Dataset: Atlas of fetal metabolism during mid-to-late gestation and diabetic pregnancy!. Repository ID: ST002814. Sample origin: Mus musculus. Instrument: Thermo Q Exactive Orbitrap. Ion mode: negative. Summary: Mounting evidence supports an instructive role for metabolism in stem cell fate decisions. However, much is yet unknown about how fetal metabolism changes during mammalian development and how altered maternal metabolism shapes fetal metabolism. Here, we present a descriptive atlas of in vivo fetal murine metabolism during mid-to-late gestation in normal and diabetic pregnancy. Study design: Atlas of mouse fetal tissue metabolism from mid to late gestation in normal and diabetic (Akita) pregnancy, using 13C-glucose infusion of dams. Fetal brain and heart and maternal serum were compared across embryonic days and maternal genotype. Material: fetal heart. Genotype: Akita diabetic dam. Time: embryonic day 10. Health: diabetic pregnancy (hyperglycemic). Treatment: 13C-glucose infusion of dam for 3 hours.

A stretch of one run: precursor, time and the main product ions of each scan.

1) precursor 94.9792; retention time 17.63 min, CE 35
productMz <- c(58.971, 76.969, 94.979)
abundance <- c(23, 1000, 752)

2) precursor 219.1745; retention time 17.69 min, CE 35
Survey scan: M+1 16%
productMz <- c(219.092, 219.175, 219.248, 219.269)
abundance <- c(11, 1000, 5, 9)

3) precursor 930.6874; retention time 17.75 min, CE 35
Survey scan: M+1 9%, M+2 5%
productMz <- c(108.083, 188.937, 193.161, 612.800, 718.760, 795.085, 800.395, 824.718)
abundance <- c(229, 318, 217, 495, 1000, 343, 343, 391)

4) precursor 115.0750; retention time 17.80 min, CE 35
productMz <- c(56.994, 59.013, 59.984, 67.928, 68.994, 71.012, 71.049, 74.993, 115.075)
abundance <- c(94, 53, 83, 34, 120, 1000, 187, 52, 505)

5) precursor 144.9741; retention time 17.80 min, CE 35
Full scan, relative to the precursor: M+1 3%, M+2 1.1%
productMz <- c(56.994, 60.992, 99.041, 100.984)
abundance <- c(1000, 148, 31, 192)

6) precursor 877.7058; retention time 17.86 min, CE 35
productMz <- c(96.076, 236.877, 342.020, 490.872, 869.636)
abundance <- c(878, 905, 935, 1000, 891)

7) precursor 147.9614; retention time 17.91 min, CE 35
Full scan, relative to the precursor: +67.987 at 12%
productMz <- c(51.329, 53.657, 58.328, 66.539, 70.028, 84.659, 91.243, 120.065)
abundance <- c(158, 204, 167, 157, 181, 195, 1000, 463)

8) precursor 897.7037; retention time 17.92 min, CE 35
productMz <- c(202.996, 220.137, 235.886, 287.273, 357.920, 406.136, 600.916)
abundance <- c(650, 671, 676, 745, 671, 1000, 801)

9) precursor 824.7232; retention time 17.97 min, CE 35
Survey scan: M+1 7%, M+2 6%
productMz <- c(68.087, 68.090, 188.938, 206.950, 274.038, 294.906, 400.866, 506.830, 612.795, 718.759)
abundance <- c(33, 48, 74, 42, 27, 30, 224, 424, 1000, 225)

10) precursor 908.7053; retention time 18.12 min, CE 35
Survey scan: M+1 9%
productMz <- c(148.889, 186.129, 206.948, 287.976, 400.866, 506.827, 612.795, 718.760, 824.720)
abundance <- c(47, 49, 52, 50, 129, 85, 483, 1000, 519)

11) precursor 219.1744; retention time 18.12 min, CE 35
productMz <- c(73.028, 219.175)
abundance <- c(5, 1000)

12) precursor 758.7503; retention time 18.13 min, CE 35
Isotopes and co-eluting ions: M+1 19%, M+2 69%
productMz <- c(56.994, 60.992, 100.984, 144.974, 188.938, 228.150, 294.903, 400.869, 506.832, 612.795)
abundance <- c(319, 207, 399, 86, 215, 65, 76, 437, 602, 1000)

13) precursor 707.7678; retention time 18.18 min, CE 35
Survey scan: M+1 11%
productMz <- c(56.994, 166.054, 188.938, 206.948, 294.902, 312.914, 400.867, 506.831, 559.813, 612.796)
abundance <- c(106, 84, 1000, 354, 294, 95, 785, 323, 451, 433)

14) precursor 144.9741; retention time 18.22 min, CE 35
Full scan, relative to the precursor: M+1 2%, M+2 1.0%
productMz <- c(56.994, 60.992, 99.041, 100.984)
abundance <- c(1000, 139, 10, 180)

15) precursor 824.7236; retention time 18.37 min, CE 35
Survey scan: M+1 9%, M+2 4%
productMz <- c(68.090, 188.938, 382.320, 400.867, 410.279, 506.833, 601.536, 612.795, 616.970, 718.763)
abundance <- c(62, 115, 40, 170, 42, 393, 42, 1000, 40, 276)

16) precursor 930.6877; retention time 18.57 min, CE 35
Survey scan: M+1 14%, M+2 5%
productMz <- c(204.993, 321.295, 400.866, 483.877, 506.830, 608.499, 612.795, 708.451, 718.759, 824.724)
abundance <- c(58, 44, 120, 49, 97, 56, 723, 50, 1000, 263)

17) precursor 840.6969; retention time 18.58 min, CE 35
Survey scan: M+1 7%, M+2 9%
productMz <- c(211.805, 254.287, 339.094, 400.866, 488.533, 506.828, 612.793, 628.767, 734.741)
abundance <- c(95, 109, 108, 396, 128, 583, 1000, 546, 131)

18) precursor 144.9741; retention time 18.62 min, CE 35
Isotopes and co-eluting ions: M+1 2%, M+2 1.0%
productMz <- c(56.994, 60.992, 99.041, 100.984)
abundance <- c(1000, 129, 15, 191)

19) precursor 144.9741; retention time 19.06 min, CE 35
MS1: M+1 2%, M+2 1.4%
productMz <- c(56.994, 60.992, 99.041, 100.984)
abundance <- c(1000, 145, 21, 178)

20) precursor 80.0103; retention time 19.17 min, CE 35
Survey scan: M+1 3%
productMz <- c(61.969, 63.961, 75.804)
abundance <- c(1000, 801, 717)

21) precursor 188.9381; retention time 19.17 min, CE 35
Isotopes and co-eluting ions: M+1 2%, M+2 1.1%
productMz <- c(56.994, 59.984, 82.974, 99.041, 114.963, 162.959, 188.938)
abundance <- c(604, 104, 20, 13, 148, 36, 1000)

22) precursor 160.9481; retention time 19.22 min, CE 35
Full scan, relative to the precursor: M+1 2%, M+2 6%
productMz <- c(60.992, 72.968, 95.984, 116.958, 120.971)
abundance <- c(1000, 655, 12, 136, 10)

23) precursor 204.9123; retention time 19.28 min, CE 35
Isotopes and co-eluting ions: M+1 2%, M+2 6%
productMz <- c(56.994, 59.984, 72.968, 82.974, 99.041, 114.963, 130.937, 178.933, 204.912)
abundance <- c(755, 145, 78, 20, 30, 214, 28, 15, 1000)

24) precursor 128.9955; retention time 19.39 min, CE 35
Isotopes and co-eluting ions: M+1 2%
productMz <- c(58.992, 59.013, 68.994, 83.049, 85.028, 128.995)
abundance <- c(810, 28, 733, 29, 124, 1000)

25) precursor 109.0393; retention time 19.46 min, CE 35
productMz <- c(52.057, 57.407, 80.994)
abundance <- c(905, 1000, 978)

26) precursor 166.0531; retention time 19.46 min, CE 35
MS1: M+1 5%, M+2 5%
productMz <- c(56.994, 60.992, 68.994, 79.956, 80.964, 96.987, 114.963, 122.966, 140.977, 166.053)
abundance <- c(26, 63, 190, 353, 28, 6, 6, 245, 111, 1000)

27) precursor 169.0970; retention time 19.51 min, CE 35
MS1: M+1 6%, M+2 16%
productMz <- c(71.012, 75.978, 83.874, 125.096, 149.189, 156.866, 157.869, 169.097)
abundance <- c(58, 44, 46, 107, 52, 48, 52, 1000)

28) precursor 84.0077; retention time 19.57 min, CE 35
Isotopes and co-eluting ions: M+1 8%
productMz <- c(52.040, 54.541, 66.793)
abundance <- c(879, 1000, 962)

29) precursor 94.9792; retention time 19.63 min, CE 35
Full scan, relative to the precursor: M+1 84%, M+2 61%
productMz <- c(58.971, 76.969, 94.979)
abundance <- c(29, 1000, 796)

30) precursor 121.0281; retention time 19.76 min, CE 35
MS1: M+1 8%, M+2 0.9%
productMz <- c(93.033, 94.028, 94.992, 108.021, 121.028)
abundance <- c(156, 21, 684, 20, 1000)

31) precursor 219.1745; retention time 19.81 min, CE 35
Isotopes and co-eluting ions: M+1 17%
productMz <- c(60.992, 78.958, 94.992, 219.175)
abundance <- c(6, 7, 5, 1000)

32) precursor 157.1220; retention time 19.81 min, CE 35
productMz <- c(56.994, 60.009, 60.992, 74.992, 75.993, 90.970, 96.108, 113.059, 157.122)
abundance <- c(32, 27, 38, 364, 45, 366, 27, 77, 1000)

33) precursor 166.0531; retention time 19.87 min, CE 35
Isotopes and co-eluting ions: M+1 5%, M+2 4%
productMz <- c(56.994, 60.992, 68.994, 79.935, 79.956, 80.964, 122.966, 140.977, 166.053)
abundance <- c(6, 19, 134, 5, 340, 35, 61, 36, 1000)

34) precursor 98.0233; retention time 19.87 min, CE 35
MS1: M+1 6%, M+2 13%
productMz <- c(52.351, 58.773, 59.689, 60.136, 68.994, 73.235, 98.023)
abundance <- c(30, 24, 34, 25, 64, 29, 1000)

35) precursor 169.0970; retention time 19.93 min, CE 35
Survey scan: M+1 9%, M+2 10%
productMz <- c(51.051, 71.012, 125.096, 169.097)
abundance <- c(41, 91, 83, 1000)

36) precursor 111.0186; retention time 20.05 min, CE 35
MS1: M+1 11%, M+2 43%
productMz <- c(53.718, 59.750, 65.670, 66.244, 71.187, 74.788, 93.124, 111.019)
abundance <- c(376, 405, 450, 389, 445, 442, 449, 1000)

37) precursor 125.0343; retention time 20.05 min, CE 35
productMz <- c(56.002, 58.989, 64.960, 77.877, 97.081, 125.034)
abundance <- c(412, 390, 438, 478, 467, 1000)

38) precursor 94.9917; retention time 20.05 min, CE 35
productMz <- c(58.971, 76.969, 77.968, 94.992)
abundance <- c(15, 538, 7, 1000)

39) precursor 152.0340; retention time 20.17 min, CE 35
productMz <- c(78.958, 122.036, 145.094, 152.034)
abundance <- c(536, 181, 103, 1000)

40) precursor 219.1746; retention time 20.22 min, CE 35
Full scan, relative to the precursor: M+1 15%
productMz <- c(78.958, 94.991, 219.175)
abundance <- c(7, 11, 1000)

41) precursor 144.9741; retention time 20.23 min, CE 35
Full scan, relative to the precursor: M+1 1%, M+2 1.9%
productMz <- c(56.994, 60.992, 83.049, 95.014, 99.041, 99.080, 100.984, 101.059, 118.040)
abundance <- c(1000, 126, 59, 24, 53, 27, 188, 67, 27)

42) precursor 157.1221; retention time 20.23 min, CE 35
productMz <- c(60.992, 74.992, 78.957, 90.970, 90.995, 105.120, 113.060, 125.925, 133.017, 157.122)
abundance <- c(19, 109, 42, 1000, 19, 21, 35, 19, 19, 671)

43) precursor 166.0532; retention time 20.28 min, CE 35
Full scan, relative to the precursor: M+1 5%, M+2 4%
productMz <- c(56.994, 60.992, 68.994, 79.956, 79.976, 80.964, 122.966, 140.977, 166.053)
abundance <- c(9, 29, 131, 364, 8, 29, 87, 55, 1000)

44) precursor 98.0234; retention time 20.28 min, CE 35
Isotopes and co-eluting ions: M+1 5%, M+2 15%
productMz <- c(60.992, 63.005, 68.994, 70.028, 98.023)
abundance <- c(43, 31, 48, 32, 1000)

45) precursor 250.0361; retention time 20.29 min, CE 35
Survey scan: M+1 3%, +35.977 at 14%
productMz <- c(53.792, 55.761, 61.882, 64.289, 79.956, 91.241, 135.810, 164.407, 166.053, 203.483)
abundance <- c(18, 19, 18, 17, 28, 28, 19, 19, 1000, 24)

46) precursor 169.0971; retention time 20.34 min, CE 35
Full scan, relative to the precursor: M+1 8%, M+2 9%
productMz <- c(59.909, 71.013, 125.096, 169.097)
abundance <- c(48, 71, 207, 1000)

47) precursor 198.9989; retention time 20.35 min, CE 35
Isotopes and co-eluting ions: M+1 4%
productMz <- c(58.993, 68.994, 78.958, 128.995, 146.986, 154.958, 158.987, 172.975, 176.940, 181.134)
abundance <- c(242, 290, 85, 1000, 137, 46, 25, 22, 18, 18)

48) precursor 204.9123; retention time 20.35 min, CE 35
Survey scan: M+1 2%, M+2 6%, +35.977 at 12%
productMz <- c(51.975, 56.994, 59.012, 59.984, 72.968, 99.041, 114.964, 120.971, 130.937, 204.912)
abundance <- c(21, 763, 31, 136, 55, 60, 215, 158, 36, 1000)

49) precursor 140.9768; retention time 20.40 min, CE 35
productMz <- c(56.994, 60.992, 62.055, 74.992, 75.993, 90.017, 122.966, 140.977)
abundance <- c(122, 56, 21, 1000, 85, 25, 81, 33)

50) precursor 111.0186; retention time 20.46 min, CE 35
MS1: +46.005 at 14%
productMz <- c(51.022, 54.999, 80.994, 111.019)
abundance <- c(266, 367, 402, 1000)

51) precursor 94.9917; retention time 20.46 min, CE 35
productMz <- c(58.970, 76.969, 76.989, 94.992)
abundance <- c(15, 491, 7, 1000)

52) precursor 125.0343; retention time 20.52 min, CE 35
productMz <- c(60.899, 75.958, 76.892, 125.034)
abundance <- c(792, 937, 1000, 954)

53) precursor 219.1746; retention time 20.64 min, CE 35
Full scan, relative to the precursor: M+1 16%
productMz <- c(94.991, 219.175)
abundance <- c(8, 1000)

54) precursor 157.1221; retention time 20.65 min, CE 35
productMz <- c(74.992, 78.958, 90.945, 90.970, 90.992, 113.059, 113.096, 157.122)
abundance <- c(46, 40, 15, 1000, 21, 33, 15, 534)

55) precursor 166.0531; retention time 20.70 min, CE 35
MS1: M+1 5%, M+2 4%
productMz <- c(56.995, 60.992, 68.994, 79.956, 79.977, 80.964, 122.966, 140.977, 166.053)
abundance <- c(7, 24, 118, 385, 7, 36, 92, 36, 1000)

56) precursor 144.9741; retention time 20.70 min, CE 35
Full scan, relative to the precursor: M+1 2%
productMz <- c(56.994, 60.992, 77.885, 83.049, 84.867, 85.062, 99.041, 100.984, 101.059)
abundance <- c(1000, 111, 22, 62, 25, 27, 56, 203, 70)

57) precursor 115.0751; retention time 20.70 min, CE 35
productMz <- c(68.994, 71.012, 71.049, 72.016, 73.039, 74.992, 87.055, 93.883, 115.075)
abundance <- c(145, 1000, 167, 40, 38, 119, 61, 44, 474)

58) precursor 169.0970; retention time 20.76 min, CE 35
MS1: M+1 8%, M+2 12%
productMz <- c(71.013, 108.119, 125.096, 142.123, 169.097)
abundance <- c(89, 38, 74, 43, 1000)

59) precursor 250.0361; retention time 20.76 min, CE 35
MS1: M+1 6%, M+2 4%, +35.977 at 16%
productMz <- c(52.000, 79.956, 93.033, 166.053, 214.927)
abundance <- c(14, 39, 17, 1000, 38)

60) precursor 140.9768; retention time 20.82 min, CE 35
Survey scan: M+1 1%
productMz <- c(56.994, 60.992, 74.992, 75.993, 122.966, 140.978)
abundance <- c(147, 43, 1000, 53, 47, 28)

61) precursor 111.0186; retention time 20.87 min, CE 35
productMz <- c(51.439, 65.203, 69.957, 71.590, 111.019)
abundance <- c(224, 252, 247, 290, 1000)

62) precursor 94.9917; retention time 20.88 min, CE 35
productMz <- c(58.971, 76.969, 77.968, 94.992)
abundance <- c(19, 441, 5, 1000)

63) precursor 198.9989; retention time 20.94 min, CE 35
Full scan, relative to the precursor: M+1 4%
productMz <- c(58.992, 68.994, 78.958, 87.026, 90.970, 104.127, 128.995, 146.986, 154.959, 176.941)
abundance <- c(204, 242, 102, 17, 16, 16, 1000, 149, 81, 23)

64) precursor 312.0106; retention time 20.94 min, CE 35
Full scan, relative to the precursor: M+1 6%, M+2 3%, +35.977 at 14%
productMz <- c(59.892, 79.956, 166.053, 188.939)
abundance <- c(21, 60, 1000, 28)

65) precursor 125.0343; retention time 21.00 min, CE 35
productMz <- c(88.945, 100.886, 110.036, 125.034)
abundance <- c(510, 539, 535, 1000)

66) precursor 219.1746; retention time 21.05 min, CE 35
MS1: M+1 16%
productMz <- c(78.958, 219.175)
abundance <- c(7, 1000)

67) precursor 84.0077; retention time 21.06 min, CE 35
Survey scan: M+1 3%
productMz <- c(56.283, 67.534)
abundance <- c(818, 1000)

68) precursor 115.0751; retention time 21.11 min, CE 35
productMz <- c(59.012, 67.880, 68.994, 71.012, 71.049, 74.992, 87.055, 97.028, 115.075)
abundance <- c(69, 44, 156, 1000, 198, 112, 94, 62, 583)

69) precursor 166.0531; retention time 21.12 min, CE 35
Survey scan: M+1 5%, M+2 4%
productMz <- c(56.994, 60.992, 68.994, 79.956, 80.964, 122.966, 140.977, 166.053)
abundance <- c(7, 21, 106, 351, 27, 69, 32, 1000)

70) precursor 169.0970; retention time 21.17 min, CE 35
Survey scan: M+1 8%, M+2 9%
productMz <- c(62.000, 71.012, 82.028, 125.096, 142.122, 169.097)
abundance <- c(35, 55, 53, 155, 61, 1000)

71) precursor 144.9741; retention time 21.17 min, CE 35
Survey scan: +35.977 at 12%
productMz <- c(56.994, 60.992, 71.049, 83.049, 91.866, 99.042, 99.080, 100.984, 101.059, 118.039)
abundance <- c(1000, 170, 43, 82, 38, 44, 61, 185, 87, 39)

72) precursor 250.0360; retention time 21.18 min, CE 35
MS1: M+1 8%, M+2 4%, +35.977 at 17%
productMz <- c(73.027, 79.956, 166.053, 207.887, 214.926)
abundance <- c(13, 35, 1000, 15, 39)

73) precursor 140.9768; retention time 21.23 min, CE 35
productMz <- c(56.994, 59.965, 60.992, 74.992, 75.993, 117.040, 122.966)
abundance <- c(84, 21, 36, 1000, 58, 21, 32)

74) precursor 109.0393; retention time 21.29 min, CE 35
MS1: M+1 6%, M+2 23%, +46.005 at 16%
productMz <- c(54.574, 68.760, 74.558, 95.264, 104.920)
abundance <- c(789, 945, 875, 995, 1000)

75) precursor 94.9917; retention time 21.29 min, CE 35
productMz <- c(58.970, 76.969, 94.992)
abundance <- c(18, 412, 1000)

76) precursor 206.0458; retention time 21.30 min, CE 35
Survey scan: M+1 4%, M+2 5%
productMz <- c(56.994, 74.992, 79.956, 162.958, 166.053, 188.938)
abundance <- c(49, 62, 93, 40, 1000, 139)

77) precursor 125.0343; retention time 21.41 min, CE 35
productMz <- c(98.890, 102.971, 125.034)
abundance <- c(597, 604, 1000)

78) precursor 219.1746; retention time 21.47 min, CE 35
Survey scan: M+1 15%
productMz <- c(78.958, 94.992, 219.175)
abundance <- c(6, 8, 1000)

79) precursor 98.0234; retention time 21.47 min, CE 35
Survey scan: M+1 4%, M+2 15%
productMz <- c(51.482, 58.443, 60.992, 68.994, 98.023)
abundance <- c(23, 23, 30, 63, 1000)

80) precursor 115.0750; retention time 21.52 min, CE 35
productMz <- c(59.012, 68.994, 71.012, 71.049, 73.039, 74.992, 85.066, 87.055, 115.075)
abundance <- c(68, 109, 1000, 134, 49, 121, 33, 74, 375)

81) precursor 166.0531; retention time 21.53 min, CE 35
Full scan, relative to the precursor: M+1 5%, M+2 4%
productMz <- c(56.994, 60.992, 68.994, 79.956, 80.964, 122.966, 140.977, 166.053)
abundance <- c(6, 21, 109, 347, 29, 83, 43, 1000)

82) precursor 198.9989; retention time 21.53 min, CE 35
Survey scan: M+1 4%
productMz <- c(58.992, 68.994, 78.958, 128.995, 130.991, 146.986, 154.958, 172.975, 176.941, 192.165)
abundance <- c(238, 267, 116, 1000, 24, 151, 81, 20, 43, 21)

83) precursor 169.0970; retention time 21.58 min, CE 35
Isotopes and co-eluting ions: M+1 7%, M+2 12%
productMz <- c(66.026, 71.012, 94.991, 125.096, 169.097)
abundance <- c(47, 42, 66, 123, 1000)

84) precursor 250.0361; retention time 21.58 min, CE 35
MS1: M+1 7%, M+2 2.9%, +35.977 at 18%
productMz <- c(79.956, 96.908, 166.053, 202.015, 214.926, 238.017)
abundance <- c(27, 13, 1000, 16, 27, 17)

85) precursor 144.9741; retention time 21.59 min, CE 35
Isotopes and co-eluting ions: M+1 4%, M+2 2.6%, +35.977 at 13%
productMz <- c(56.994, 60.992, 74.963, 81.033, 83.049, 99.041, 99.080, 100.984, 101.059)
abundance <- c(1000, 102, 46, 37, 86, 40, 67, 198, 143)

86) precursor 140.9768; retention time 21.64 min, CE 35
productMz <- c(56.994, 60.992, 74.992, 75.993, 109.013, 122.966)
abundance <- c(94, 61, 1000, 72, 16, 65)

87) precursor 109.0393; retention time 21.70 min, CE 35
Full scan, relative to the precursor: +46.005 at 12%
productMz <- c(50.673, 65.847, 66.979, 85.812, 92.156, 102.703)
abundance <- c(792, 1000, 721, 944, 903, 1000)

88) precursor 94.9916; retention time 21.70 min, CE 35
productMz <- c(58.970, 76.969, 94.992)
abundance <- c(18, 407, 1000)

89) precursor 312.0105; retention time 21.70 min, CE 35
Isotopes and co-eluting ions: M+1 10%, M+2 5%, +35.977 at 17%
productMz <- c(79.956, 129.936, 166.053, 290.968)
abundance <- c(66, 27, 1000, 36)

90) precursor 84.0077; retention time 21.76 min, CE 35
productMz <- c(50.360, 57.947, 59.857)
abundance <- c(846, 891, 1000)

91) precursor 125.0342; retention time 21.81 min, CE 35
productMz <- c(53.286, 62.442, 88.003, 100.956, 111.225, 125.034)
abundance <- c(351, 392, 384, 461, 444, 1000)

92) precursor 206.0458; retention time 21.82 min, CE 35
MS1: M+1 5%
productMz <- c(56.994, 74.992, 79.956, 114.963, 122.966, 140.964, 158.976, 162.959, 166.053, 188.938)
abundance <- c(67, 38, 51, 21, 24, 32, 19, 42, 1000, 120)

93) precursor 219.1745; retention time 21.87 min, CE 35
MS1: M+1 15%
productMz <- c(78.958, 94.991, 219.175)
abundance <- c(6, 8, 1000)

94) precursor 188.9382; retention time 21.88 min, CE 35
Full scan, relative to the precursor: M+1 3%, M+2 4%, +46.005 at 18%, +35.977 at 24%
productMz <- c(56.994, 59.984, 67.927, 82.974, 114.964, 136.890, 148.960, 159.808, 162.959, 188.938)
abundance <- c(562, 96, 21, 24, 147, 26, 121, 23, 47, 1000)

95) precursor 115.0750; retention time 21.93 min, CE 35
productMz <- c(59.012, 68.994, 71.012, 71.045, 71.049, 72.016, 74.992, 98.023, 106.038, 115.075)
abundance <- c(60, 228, 1000, 46, 203, 43, 151, 45, 44, 547)

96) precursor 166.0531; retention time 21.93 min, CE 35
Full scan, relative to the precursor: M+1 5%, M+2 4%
productMz <- c(60.992, 68.994, 79.956, 80.964, 122.966, 140.977, 166.053)
abundance <- c(14, 95, 359, 26, 50, 32, 1000)

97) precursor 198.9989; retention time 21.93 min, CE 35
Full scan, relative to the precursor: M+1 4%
productMz <- c(58.992, 68.994, 78.958, 90.970, 128.995, 146.986, 154.959, 155.106, 181.133)
abundance <- c(205, 300, 144, 17, 1000, 143, 90, 17, 20)

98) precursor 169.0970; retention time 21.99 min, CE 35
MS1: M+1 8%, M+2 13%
productMz <- c(71.012, 81.986, 94.992, 125.095, 142.123, 154.152, 169.097)
abundance <- c(73, 63, 141, 162, 80, 52, 1000)

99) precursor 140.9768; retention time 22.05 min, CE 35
productMz <- c(56.994, 60.992, 74.992, 75.993, 81.033, 96.927, 98.024, 117.040, 122.966)
abundance <- c(70, 29, 1000, 97, 23, 17, 21, 37, 40)

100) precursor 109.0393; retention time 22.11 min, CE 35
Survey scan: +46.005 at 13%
productMz <- c(51.271, 52.115, 57.465, 92.758)
abundance <- c(721, 1000, 896, 989)

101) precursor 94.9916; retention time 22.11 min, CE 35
productMz <- c(58.971, 76.969, 94.992)
abundance <- c(15, 402, 1000)

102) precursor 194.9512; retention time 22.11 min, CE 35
productMz <- c(70.074, 78.957, 82.876, 94.991, 96.968, 130.990, 154.959, 154.970, 176.940, 194.950)
abundance <- c(24, 40, 27, 52, 66, 43, 355, 49, 107, 1000)

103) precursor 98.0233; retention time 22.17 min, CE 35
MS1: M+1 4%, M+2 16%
productMz <- c(50.179, 60.786, 60.992, 68.994, 69.183, 80.455, 85.277, 90.299, 95.373, 98.023)
abundance <- c(23, 25, 39, 36, 26, 27, 27, 30, 25, 1000)

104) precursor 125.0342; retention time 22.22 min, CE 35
productMz <- c(63.143, 63.505, 65.857, 83.666, 97.029, 113.181, 125.034)
abundance <- c(553, 458, 521, 737, 498, 623, 1000)

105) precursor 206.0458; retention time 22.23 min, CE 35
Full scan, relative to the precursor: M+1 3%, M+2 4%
productMz <- c(56.994, 74.992, 79.956, 114.964, 140.964, 140.976, 162.959, 166.032, 166.053, 188.938)
abundance <- c(75, 71, 66, 23, 26, 19, 45, 19, 1000, 149)

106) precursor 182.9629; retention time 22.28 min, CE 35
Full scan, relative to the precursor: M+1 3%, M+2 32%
productMz <- c(68.994, 105.090, 112.960, 112.984, 182.962)
abundance <- c(36, 26, 1000, 55, 60)

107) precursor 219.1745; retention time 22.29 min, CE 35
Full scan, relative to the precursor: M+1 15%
productMz <- c(78.958, 94.992, 200.902, 219.175)
abundance <- c(5, 6, 6, 1000)

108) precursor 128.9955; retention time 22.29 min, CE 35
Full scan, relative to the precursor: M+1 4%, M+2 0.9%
productMz <- c(58.992, 68.939, 68.994, 83.049, 83.969, 85.028, 85.065, 128.995)
abundance <- c(731, 31, 692, 33, 34, 117, 74, 1000)

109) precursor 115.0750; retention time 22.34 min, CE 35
productMz <- c(59.012, 68.022, 68.994, 70.984, 71.012, 71.049, 73.039, 74.992, 87.055, 115.075)
abundance <- c(46, 34, 160, 34, 1000, 222, 53, 117, 46, 491)

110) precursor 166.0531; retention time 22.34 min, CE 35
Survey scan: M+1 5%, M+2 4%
productMz <- c(60.992, 68.994, 79.956, 79.976, 80.964, 122.966, 140.977, 166.053)
abundance <- c(11, 97, 358, 7, 31, 47, 19, 1000)

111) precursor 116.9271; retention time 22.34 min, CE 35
productMz <- c(59.012, 60.992, 71.049, 72.968, 73.028, 73.072, 74.992, 99.007, 99.924, 116.927)
abundance <- c(73, 594, 52, 242, 490, 28, 47, 34, 172, 1000)

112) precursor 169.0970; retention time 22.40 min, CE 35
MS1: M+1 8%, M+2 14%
productMz <- c(63.988, 68.013, 71.012, 94.991, 125.096, 142.122, 169.097)
abundance <- c(32, 41, 71, 76, 112, 50, 1000)

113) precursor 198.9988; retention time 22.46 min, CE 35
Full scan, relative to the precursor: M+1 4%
productMz <- c(58.992, 68.994, 78.958, 90.970, 128.956, 128.995, 130.991, 146.986, 154.959, 176.941)
abundance <- c(229, 246, 108, 23, 21, 1000, 29, 139, 116, 51)

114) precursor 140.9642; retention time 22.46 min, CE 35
productMz <- c(56.994, 60.992, 74.992, 75.993, 96.987, 122.966)
abundance <- c(75, 26, 1000, 74, 16, 25)

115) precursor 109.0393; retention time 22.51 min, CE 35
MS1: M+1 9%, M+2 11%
productMz <- c(53.005, 56.054, 68.013, 78.921)
abundance <- c(832, 848, 943, 1000)

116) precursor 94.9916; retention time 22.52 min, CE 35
productMz <- c(58.971, 76.969, 94.992)
abundance <- c(14, 447, 1000)

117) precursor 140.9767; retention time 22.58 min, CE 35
productMz <- c(56.994, 60.992, 68.996, 74.992, 75.993, 82.877, 97.064, 117.039, 140.976)
abundance <- c(63, 28, 14, 1000, 51, 13, 18, 21, 28)

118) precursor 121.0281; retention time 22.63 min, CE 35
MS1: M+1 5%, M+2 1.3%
productMz <- c(51.044, 65.997, 93.033, 94.028, 94.992, 108.020, 121.028)
abundance <- c(15, 20, 153, 26, 696, 19, 1000)
